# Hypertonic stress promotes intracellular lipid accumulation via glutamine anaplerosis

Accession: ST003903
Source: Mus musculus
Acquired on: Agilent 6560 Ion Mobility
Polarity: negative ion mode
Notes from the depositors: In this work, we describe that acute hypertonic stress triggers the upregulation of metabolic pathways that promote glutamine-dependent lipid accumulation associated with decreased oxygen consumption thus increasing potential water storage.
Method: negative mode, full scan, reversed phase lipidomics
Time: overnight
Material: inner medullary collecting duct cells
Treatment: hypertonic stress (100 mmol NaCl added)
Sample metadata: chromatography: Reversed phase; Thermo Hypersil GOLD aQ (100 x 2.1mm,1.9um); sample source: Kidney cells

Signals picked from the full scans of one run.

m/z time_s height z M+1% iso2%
443.3019 338 4.4e4 1 29 -
550.3519 338 3.3e4 1 33 -
438.2997 343 4.9e5 1 24 4
552.3680 345 6.7e5 1 32 6
492.3461 345 6.9e4 1 30 7
489.2774 350 8.1e4 1 31 9
524.2999 350 4.8e4 - - -
462.2991 351 1.2e5 1 27 -
277.2174 351 5.8e4 1 21 -
464.3148 354 3.0e5 1 27 7
327.2333 355 4.3e5 1 23 4
530.3252 356 1.1e5 1 29 8
283.2433 356 9.1e4 1 24 5
568.3620 359 1.0e5 - - -
253.2173 367 1.0e5 1 18 -
523.3490 367 2.9e4 1 33 -
303.2334 374 1.0e6 1 22 3
473.2823 374 3.7e4 1 31 13
259.2434 374 2.7e4 1 25 -
826.5964 375 3.8e4 1 53 16
568.3628 376 1.3e6 1 29 6
508.3408 376 1.2e5 1 31 7
329.2487 384 1.7e5 1 24 4
480.3101 385 1.2e6 1 25 5
594.3776 385 1.5e5 1 32 8
961.6253 386 2.6e4 1 56 -
279.2330 389 1.0e5 1 22 -
506.3262 393 9.7e4 1 28 -
463.2888 396 3.6e4 1 31 -
532.3409 402 6.3e4 1 36 -
329.2488 408 5.2e4 1 26 -
552.3670 409 2.6e4 1 35 -
279.2330 410 1.2e5 1 21 -
554.3831 416 4.5e5 1 31 7
305.2486 416 1.1e5 1 23 -
494.3616 416 4.1e4 1 33 -
464.3146 420 1.0e5 1 27 -
466.3305 425 2.4e5 1 29 5
305.2489 433 3.8e5 1 23 3
639.5747 434 4.2e4 1 39 -
331.2644 437 9.1e4 1 26 -
255.2332 439 2.1e5 1 19 -
325.1848 451 5.0e4 1 19 -
311.1690 451 4.2e4 1 21 20
655.4216 451 3.6e4 1 46 -
113.0607 451 3.1e4 - - -
281.2491 452 7.1e5 1 19 -
473.2824 452 6.9e4 1 31 14
185.0280 452 3.1e4 - - -
596.3932 460 3.9e4 1 35 -
465.3048 462 4.0e5 1 30 9
534.3566 468 1.0e5 1 32 7
307.2643 470 1.1e5 1 23 -
465.4310 472 3.3e4 1 31 -
622.4087 474 3.6e4 1 39 -
269.2487 484 2.4e5 1 20 -
333.2799 500 3.4e4 1 22 -
492.3459 503 4.3e4 1 30 -
283.2645 529 3.7e5 1 19 2
473.2822 529 4.4e4 1 30 15
309.2799 537 1.0e5 1 25 -
650.4400 554 3.0e4 1 38 -
335.2954 557 2.8e4 1 23 -
248.9728 573 1.4e5 - - -
165.0189 573 2.9e4 - - -
325.1849 573 2.6e4 - - -
297.2802 574 6.3e5 1 21 3
655.4214 574 7.4e4 1 45 -
473.2822 574 5.7e4 1 28 -
836.5651 589 2.7e4 1 54 -
507.4782 596 4.1e4 1 39 -
862.5808 608 2.6e4 1 55 -
717.4717 612 2.6e4 1 46 -
311.2957 617 2.6e4 1 22 -
337.3113 622 3.3e4 1 22 -
776.4990 628 9.7e4 1 45 17
905.5183 629 2.7e4 1 50 -
691.4551 635 3.1e4 1 43 -
652.4559 636 4.2e4 1 41 -
793.5026 637 3.8e4 1 54 -
717.4713 641 2.9e5 1 42 -
767.4870 642 4.8e4 1 47 -
855.5025 643 2.6e4 1 58 -
819.5180 646 2.1e5 1 50 -
526.4479 651 1.9e5 1 35 7
480.4426 651 3.1e4 1 36 -
822.5291 652 8.1e4 1 47 18
743.4868 655 1.8e5 1 45 -
595.5280 667 3.0e4 1 48 -
609.5455 667 2.6e4 - - -
512.3958 667 2.6e4 - - -
1175.7761 668 2.0e5 1 77 33
848.5455 668 1.1e5 1 53 -
760.4960 668 8.4e4 1 50 -
537.4886 668 4.4e4 1 37 -
607.5636 668 3.9e4 - - -
1238.7712 668 3.7e4 1 75 37
719.4875 669 2.5e5 1 41 11
881.5186 669 1.5e5 1 52 22
845.5338 669 8.9e4 1 53 -
